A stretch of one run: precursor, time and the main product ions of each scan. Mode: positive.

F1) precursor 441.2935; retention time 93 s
[95.061,0.04], [100.026,0.04], [116.070,0.13], [156.075,0.04], [158.964,0.41], [160.036,0.14], [175.033,0.08], [188.071,0.06], [190.022,0.04], [195.994,0.07], [200.140,0.07], [211.103,0.04], [213.124,0.40], [214.124,0.05], [226.951,0.12], [227.081,0.06], [236.034,0.11], [237.119,0.05], [249.061,1.00], [250.064,0.08], [250.115,0.04], [287.044,0.34], [305.057,0.14], [313.072,0.07], [315.155,0.09], [327.032,0.11], [327.093,0.04], [330.140,0.15], [370.093,0.05], [370.172,0.52], [371.168,0.09], [373.146,0.14], [385.029,0.05], [410.126,0.06], [439.177,0.05], [441.298,0.72]

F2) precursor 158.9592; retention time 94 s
[96.055,0.05], [98.060,0.04], [102.042,0.04], [102.055,0.03], [103.052,0.12], [104.058,0.03], [105.044,0.03], [105.068,0.03], [106.073,0.04], [111.094,0.04], [115.053,0.96], [115.077,0.04], [116.051,0.14], [117.057,1.00], [118.061,0.03], [121.077,0.06], [124.076,0.03], [124.947,0.07], [127.058,0.03], [129.058,0.04], [130.037,0.03], [130.065,0.80], [130.103,0.04], [131.065,0.09], [132.042,0.05], [132.080,0.50], [132.114,0.04], [140.052,0.18], [142.066,0.25], [143.069,0.07], [144.069,0.05], [146.098,0.06], [157.077,0.03]

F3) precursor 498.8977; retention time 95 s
[102.052,0.11], [110.072,0.10], [116.069,0.11], [133.062,0.11], [155.115,0.12], [156.075,0.16], [158.964,0.08], [175.036,0.09], [188.070,0.30], [205.060,0.08], [205.100,0.10], [210.049,0.15], [226.950,0.19], [227.080,0.10], [237.118,0.13], [237.158,0.08], [249.061,1.00], [250.065,0.08], [252.094,0.08], [259.103,0.08], [264.132,0.19], [269.110,0.16], [272.132,0.11], [273.119,0.37], [275.099,0.11], [283.141,0.09], [293.114,0.15], [297.081,0.48], [298.117,0.88], [299.116,0.13], [303.101,0.35], [370.171,0.29], [373.147,0.12], [478.151,0.08], [495.190,0.10], [495.228,0.14]

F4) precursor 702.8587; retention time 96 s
[116.070,0.05], [188.071,0.03], [204.061,0.03], [226.951,0.02], [227.081,0.12], [249.061,1.00], [250.064,0.22], [250.115,0.09], [268.093,0.03], [273.119,0.07], [286.103,0.06], [297.083,0.05], [325.149,0.03], [367.161,0.04], [370.169,0.14], [371.175,0.04], [373.145,0.03], [374.128,0.03], [385.175,0.08], [386.168,0.03], [396.109,0.04], [401.102,0.04], [420.140,0.03], [423.179,0.03], [441.298,0.07], [442.301,0.03], [442.441,0.03], [445.167,0.06], [453.144,0.03], [467.148,0.07], [469.095,0.03], [475.134,0.12], [476.133,0.04], [499.192,0.07], [558.232,0.02], [701.208,0.08]

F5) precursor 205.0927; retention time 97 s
[103.053,0.03], [115.053,0.35], [116.058,0.05], [117.056,0.25], [118.064,1.00], [119.067,0.08], [130.064,0.19], [131.069,0.02], [132.080,0.23], [133.083,0.02], [142.065,0.19], [143.072,0.38], [144.080,0.29], [145.083,0.04], [146.059,0.69], [147.063,0.07], [155.060,0.03], [159.092,0.10], [170.060,0.11], [188.071,0.10]

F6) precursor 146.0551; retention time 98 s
[95.049,0.04], [102.044,0.02], [103.053,0.06], [104.063,0.02], [105.042,0.06], [115.053,0.58], [116.055,0.20], [117.056,1.00], [117.098,0.02], [118.064,1.00], [119.067,0.19], [120.062,0.02], [126.044,0.04], [126.960,0.02], [127.054,0.04], [128.048,0.12], [129.061,0.04], [140.052,0.02], [142.066,0.09], [143.072,0.35], [144.080,0.48]

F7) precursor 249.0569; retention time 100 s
[98.059,0.03], [103.053,0.19], [104.056,0.04], [107.059,0.09], [109.039,0.04], [110.069,0.11], [114.057,0.04], [116.071,0.07], [118.063,0.04], [120.080,1.00], [121.077,0.04], [123.085,0.04], [125.070,0.04], [128.051,0.04], [130.064,0.38], [131.048,0.03], [131.067,0.04], [132.042,0.10], [132.099,0.04], [139.082,0.03], [139.098,0.06], [144.080,0.03], [146.059,0.05], [158.060,0.39], [160.074,0.07], [163.086,0.09], [164.095,0.10], [166.086,0.10], [175.034,0.10], [182.098,0.04], [193.134,0.24], [194.133,0.04], [196.152,0.04], [201.101,0.04], [207.112,0.04], [249.060,0.11]

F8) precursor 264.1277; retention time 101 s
[95.061,0.03], [96.043,0.02], [97.968,0.03], [98.059,0.07], [107.048,1.00], [108.051,0.13], [110.069,0.03], [113.070,0.10], [119.047,0.10], [120.050,0.02], [120.080,0.04], [122.072,0.02], [136.075,0.29], [137.079,0.04], [147.042,0.04], [153.067,0.03], [154.074,0.12], [155.080,0.13], [188.107,0.02], [220.087,0.03], [234.129,0.02], [261.125,0.04], [262.124,0.03], [264.131,0.05]

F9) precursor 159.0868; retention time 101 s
[96.079,0.08], [99.054,0.08], [103.053,0.20], [104.048,0.25], [105.044,0.15], [105.069,0.32], [106.934,0.09], [107.045,0.07], [113.070,0.07], [115.053,1.00], [115.948,0.06], [116.056,0.24], [116.976,0.08], [117.057,0.78], [118.062,0.30], [121.074,0.06], [121.091,0.12], [128.058,0.07], [129.066,0.06], [130.063,0.96], [130.081,0.13], [131.017,0.06], [131.066,0.15], [132.043,0.14], [132.080,0.52], [133.080,0.10], [135.064,0.09], [140.050,0.08], [141.053,0.13], [142.065,0.24], [143.070,0.32], [144.044,0.06], [146.095,0.10], [153.068,0.09], [155.117,0.10], [157.074,0.32]

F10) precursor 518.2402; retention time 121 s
[105.065,0.12], [107.048,0.07], [116.069,0.25], [120.079,0.05], [136.076,0.15], [155.081,0.04], [171.076,0.02], [182.045,0.02], [189.087,0.05], [197.129,0.03], [199.072,0.03], [200.055,0.04], [203.066,0.09], [215.139,0.11], [217.081,0.02], [225.124,0.03], [233.127,0.03], [235.110,0.03], [245.095,0.02], [257.110,0.02], [258.108,0.04], [259.112,0.07], [261.123,1.00], [262.126,0.13], [268.092,0.05], [269.076,0.02], [281.114,0.08], [286.103,0.32], [287.106,0.04], [304.114,0.15], [357.177,0.08], [375.187,0.10], [385.172,0.16], [403.182,0.14], [404.185,0.04], [518.244,0.06]

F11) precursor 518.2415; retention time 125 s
[105.065,0.08], [107.047,0.05], [116.070,0.16], [120.080,0.03], [136.075,0.14], [155.081,0.06], [173.129,0.03], [187.107,0.02], [189.087,0.03], [197.130,0.02], [199.071,0.03], [200.055,0.03], [203.066,0.06], [215.138,0.09], [225.124,0.02], [233.129,0.03], [253.118,0.02], [257.114,0.02], [258.110,0.03], [259.112,0.07], [261.123,1.00], [262.127,0.15], [268.093,0.04], [269.078,0.02], [286.104,0.25], [287.105,0.04], [299.122,0.02], [304.114,0.14], [305.117,0.02], [357.176,0.07], [375.188,0.09], [385.172,0.18], [386.174,0.02], [403.182,0.10], [404.187,0.03], [518.245,0.04]

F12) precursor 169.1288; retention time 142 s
[95.059,0.09], [96.041,0.04], [98.057,0.05], [101.040,0.10], [104.050,0.06], [105.043,0.07], [107.047,0.04], [107.060,0.17], [108.067,0.29], [109.075,0.04], [109.091,0.06], [110.098,0.05], [111.052,0.04], [111.985,0.30], [112.995,0.04], [117.055,0.05], [119.060,0.04], [120.065,0.04], [121.076,1.00], [122.082,0.36], [123.088,0.09], [124.111,0.24], [125.073,0.04], [128.048,0.05], [129.995,0.07], [130.063,0.05], [132.041,0.08], [136.915,0.04], [141.049,0.05], [146.058,0.06], [149.069,0.06], [151.085,0.04], [153.998,0.11], [154.997,0.05], [162.098,0.06], [167.080,0.08]

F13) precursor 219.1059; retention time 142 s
[95.059,0.09], [96.044,0.09], [98.018,0.07], [98.975,0.07], [103.052,0.17], [105.031,0.10], [105.068,0.11], [107.047,0.27], [109.059,0.08], [110.070,0.21], [116.988,0.07], [117.066,0.18], [118.040,0.08], [120.083,0.08], [121.028,0.12], [123.119,0.09], [129.049,0.07], [130.067,0.14], [131.072,0.09], [134.073,0.09], [134.957,0.13], [143.073,0.10], [144.078,0.10], [146.059,0.13], [149.021,0.12], [158.071,0.07], [164.104,0.08], [165.070,0.29], [169.092,0.07], [189.069,0.13], [190.076,0.15], [191.087,1.00], [192.092,0.46], [193.096,0.12], [198.105,0.07], [202.085,0.07]

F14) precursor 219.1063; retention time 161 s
[102.928,0.02], [103.054,0.02], [115.053,0.08], [117.067,0.04], [118.062,0.03], [130.065,0.04], [132.080,0.03], [134.956,0.05], [143.072,0.20], [144.080,1.00], [145.083,0.10], [146.059,0.02], [155.059,0.03], [156.064,0.02], [165.071,0.03], [191.087,0.17], [192.092,0.06]

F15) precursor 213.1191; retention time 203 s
[96.078,0.16], [98.058,1.00], [99.006,0.16], [101.044,0.13], [103.050,0.17], [106.064,0.15], [108.079,0.12], [109.077,0.14], [114.090,0.27], [115.053,0.20], [116.049,0.14], [118.064,0.12], [120.044,0.27], [120.078,0.14], [120.988,0.15], [122.070,0.14], [124.074,0.15], [126.024,0.12], [130.062,0.18], [132.104,0.12], [137.016,0.13], [138.126,0.22], [143.033,0.13], [153.063,0.17], [154.071,0.65], [155.080,0.18], [155.156,0.15], [158.027,0.21], [163.123,0.17], [167.072,0.27], [167.156,0.24], [169.086,0.22], [191.087,0.13], [195.990,0.14], [209.129,0.13], [211.142,0.71]

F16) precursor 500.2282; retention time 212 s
[104.052,0.04], [116.070,0.84], [117.073,0.05], [120.079,0.09], [126.056,0.03], [129.102,0.07], [143.046,0.04], [153.064,0.05], [173.128,0.04], [185.056,0.34], [195.076,0.05], [201.122,0.04], [212.067,0.05], [213.123,0.08], [215.104,0.05], [215.139,0.18], [240.098,0.25], [242.075,0.04], [258.108,0.21], [259.114,0.04], [263.137,0.08], [268.093,1.00], [269.096,0.13], [286.103,0.60], [286.140,0.14], [287.108,0.08], [313.152,0.04], [339.165,0.15], [357.174,0.07], [357.213,0.06], [367.161,0.48], [368.164,0.10], [385.171,0.19], [385.208,0.04], [387.184,0.03], [500.227,0.21]

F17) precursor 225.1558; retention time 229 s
[96.041,0.04], [97.075,0.05], [102.052,0.04], [103.053,0.04], [109.981,0.04], [110.070,0.14], [112.074,0.05], [114.090,0.13], [115.053,0.20], [116.070,0.06], [118.066,0.07], [118.941,0.04], [120.077,0.04], [124.076,0.04], [129.068,0.07], [130.064,0.05], [130.087,0.04], [131.060,0.06], [133.062,0.04], [134.958,0.04], [136.046,0.05], [141.100,0.04], [142.065,0.15], [145.074,0.05], [146.063,0.06], [154.066,0.08], [159.044,0.04], [161.106,0.06], [168.066,0.15], [181.075,0.08], [181.098,0.06], [183.091,1.00], [184.097,0.04], [194.091,0.06], [197.166,0.06], [204.094,0.04]

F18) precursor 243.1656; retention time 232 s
[96.043,0.04], [96.080,0.03], [102.054,1.00], [103.053,0.07], [112.075,0.10], [113.106,0.05], [118.048,0.02], [118.063,0.02], [120.065,0.09], [120.079,0.04], [124.075,0.05], [129.102,0.03], [141.101,0.05], [144.102,0.02], [151.050,0.02], [152.057,0.05], [152.143,0.04], [160.112,0.13], [170.096,0.04], [180.138,0.03], [187.120,0.07], [197.165,0.11], [198.165,0.02], [225.159,0.04], [230.049,0.03]

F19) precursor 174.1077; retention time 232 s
[95.071,0.10], [97.064,0.11], [97.993,0.12], [100.072,0.13], [101.006,0.10], [102.038,0.10], [103.054,0.17], [105.045,0.12], [105.069,0.11], [106.066,0.10], [106.989,0.10], [106.998,0.11], [111.042,0.10], [116.985,0.08], [117.057,0.17], [118.064,0.10], [128.061,0.39], [128.107,1.00], [129.045,0.15], [129.068,0.17], [129.108,0.09], [130.065,0.28], [132.046,0.23], [132.076,0.09], [132.102,0.77], [133.047,0.12], [133.104,0.12], [135.022,0.08], [135.094,0.13], [149.018,0.14], [157.064,0.10], [164.998,0.17], [169.079,0.10], [170.061,0.08], [170.081,0.20], [172.041,0.12]

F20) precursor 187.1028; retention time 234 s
[95.058,0.09], [96.055,0.07], [99.055,0.10], [100.930,0.08], [101.952,0.11], [103.052,0.10], [110.069,0.10], [112.986,0.07], [113.069,0.07], [115.055,0.17], [116.049,0.80], [118.063,0.22], [120.080,0.16], [121.075,0.06], [125.071,0.08], [126.044,0.07], [127.122,0.08], [130.068,0.11], [135.091,0.08], [140.048,0.06], [142.063,0.06], [143.072,0.14], [144.045,1.00], [144.073,0.06], [145.047,0.19], [149.093,0.11], [155.027,0.08], [159.042,0.06], [162.074,0.06], [163.016,0.08], [163.088,0.35], [164.088,0.13], [164.105,0.11], [165.113,0.07], [177.071,0.06], [185.074,0.06]

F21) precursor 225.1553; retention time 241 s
[95.049,0.05], [96.043,0.29], [96.080,0.13], [97.048,0.03], [98.059,0.11], [100.074,0.07], [111.054,0.03], [112.075,1.00], [113.034,0.06], [113.078,0.09], [113.107,0.21], [114.042,0.04], [114.091,0.04], [114.110,0.02], [122.095,0.06], [124.075,0.35], [125.071,0.03], [127.053,0.03], [130.064,0.03], [141.102,0.25], [142.105,0.04], [152.143,0.21], [153.147,0.03], [154.065,0.27], [154.159,0.05], [155.061,0.04], [169.097,0.03], [179.061,0.03], [180.138,0.25], [181.076,0.47], [182.079,0.07], [197.165,0.66], [198.168,0.09], [199.086,0.09], [200.089,0.03], [209.072,0.04]

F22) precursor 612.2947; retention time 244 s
[102.055,0.03], [116.070,0.10], [148.059,0.03], [201.122,0.03], [213.123,1.00], [214.126,0.09], [229.120,0.04], [235.116,0.02], [243.136,0.02], [243.170,0.04], [263.137,0.03], [284.160,0.03], [302.171,0.04], [312.193,0.03], [346.087,0.09], [347.094,0.04], [360.195,0.05], [371.147,0.03], [371.196,0.02], [401.239,0.04], [440.246,0.05], [441.235,0.09], [441.295,0.03], [455.214,0.05], [495.226,0.03], [547.780,0.02], [603.787,0.02], [608.303,0.02], [609.224,0.02], [609.330,0.05], [610.276,0.03], [612.299,0.20]

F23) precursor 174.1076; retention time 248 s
[95.048,0.05], [96.049,0.07], [96.937,0.07], [98.057,0.06], [98.084,0.06], [101.001,0.06], [101.039,0.06], [102.045,0.09], [103.051,0.06], [104.047,0.07], [106.998,0.06], [108.065,0.10], [111.047,0.05], [116.052,0.07], [118.047,0.05], [118.065,0.18], [121.000,0.07], [121.071,0.06], [122.019,0.05], [126.048,0.06], [126.082,0.08], [126.097,0.05], [127.044,0.06], [128.060,0.26], [132.042,0.20], [132.081,0.06], [132.101,1.00], [132.872,0.09], [133.104,0.10], [134.107,0.09], [149.060,0.06], [151.057,0.07], [154.030,0.06], [155.060,0.05], [156.053,0.06], [165.868,0.08]

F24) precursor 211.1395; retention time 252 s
[96.043,0.08], [97.039,0.03], [97.064,0.03], [97.074,0.02], [98.059,0.64], [99.062,0.04], [99.090,0.02], [109.087,0.03], [110.059,0.05], [111.090,0.05], [112.026,0.06], [113.070,0.05], [114.090,0.34], [115.094,0.03], [124.112,0.08], [125.070,0.06], [126.042,0.02], [126.078,0.05], [126.127,0.05], [127.086,0.07], [137.070,0.06], [138.127,0.46], [139.130,0.05], [152.058,0.04], [153.066,0.16], [153.138,0.09], [154.073,1.00], [155.078,0.09], [155.153,0.19], [163.123,0.03], [166.123,0.03], [181.132,0.02], [183.149,0.36], [184.152,0.04], [194.117,0.05], [209.129,0.02]

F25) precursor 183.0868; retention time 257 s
[114.046,0.02], [115.053,1.00], [116.056,0.10], [128.060,0.02], [129.069,0.03], [140.049,0.05], [141.057,0.05], [142.064,0.16], [154.065,0.03], [156.080,0.03], [167.061,0.04], [168.068,0.17], [181.076,0.03]

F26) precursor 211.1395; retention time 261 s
[95.071,0.04], [96.079,0.05], [98.059,0.76], [99.062,0.04], [110.059,0.10], [112.026,0.04], [114.090,1.00], [115.094,0.07], [122.083,0.02], [125.070,0.04], [126.079,0.03], [127.086,0.11], [137.070,0.06], [138.127,0.65], [139.131,0.06], [153.065,0.10], [154.073,0.52], [155.075,0.04], [155.154,0.09], [166.122,0.09], [167.059,0.02], [167.154,0.02], [183.149,0.28], [184.152,0.03], [194.117,0.08]

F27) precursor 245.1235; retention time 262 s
[96.080,0.24], [97.075,0.73], [98.059,0.51], [98.082,0.45], [100.020,0.19], [101.042,0.20], [103.053,0.57], [105.067,0.17], [107.047,0.23], [110.070,0.62], [112.074,0.55], [113.107,0.17], [114.040,0.19], [117.055,0.27], [118.065,0.60], [120.080,1.00], [130.064,0.46], [132.081,0.56], [136.073,0.20], [142.067,0.67], [143.074,0.21], [144.080,0.46], [146.059,0.84], [149.105,0.18], [153.068,0.18], [154.073,0.47], [156.081,0.17], [159.091,0.47], [160.016,0.17], [168.048,0.17], [178.128,0.19], [181.078,0.17], [181.128,0.20], [183.023,0.17], [188.070,0.48], [195.148,0.23]

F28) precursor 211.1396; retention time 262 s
[95.071,0.03], [96.079,0.05], [98.059,1.00], [99.062,0.07], [110.059,0.10], [112.026,0.03], [114.090,0.86], [115.094,0.08], [122.083,0.02], [125.070,0.04], [126.078,0.03], [127.086,0.11], [137.071,0.02], [138.127,0.66], [139.130,0.09], [153.065,0.10], [154.073,0.47], [155.077,0.03], [155.154,0.12], [166.123,0.08], [167.154,0.04], [183.149,0.35], [184.152,0.03], [194.118,0.07], [195.092,0.02]

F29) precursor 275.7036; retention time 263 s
[95.059,0.06], [112.086,0.19], [114.090,1.00], [115.094,0.06], [142.085,0.72], [143.089,0.05], [171.149,0.02], [185.165,0.09], [196.133,0.03], [213.160,0.24], [214.162,0.03], [225.171,0.12], [227.177,0.02], [244.212,0.05]

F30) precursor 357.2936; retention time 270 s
[98.059,0.07], [103.053,0.06], [116.070,0.41], [117.073,0.02], [120.080,0.99], [121.083,0.08], [126.054,0.02], [213.123,1.00], [214.126,0.11], [217.133,0.28], [218.136,0.04], [245.128,0.12]

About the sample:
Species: Photorhabdus or Xenorhabdus
MS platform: impact
Preparation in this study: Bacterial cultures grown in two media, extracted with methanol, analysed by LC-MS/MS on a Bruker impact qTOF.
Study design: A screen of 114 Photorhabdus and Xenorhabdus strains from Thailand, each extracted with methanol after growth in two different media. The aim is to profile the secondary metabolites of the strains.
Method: Bruker impact qTOF LC-MS/MS
Extract: methanol
Material: bacterial culture extract
Title: PhotoXeno Thai screen
Accession: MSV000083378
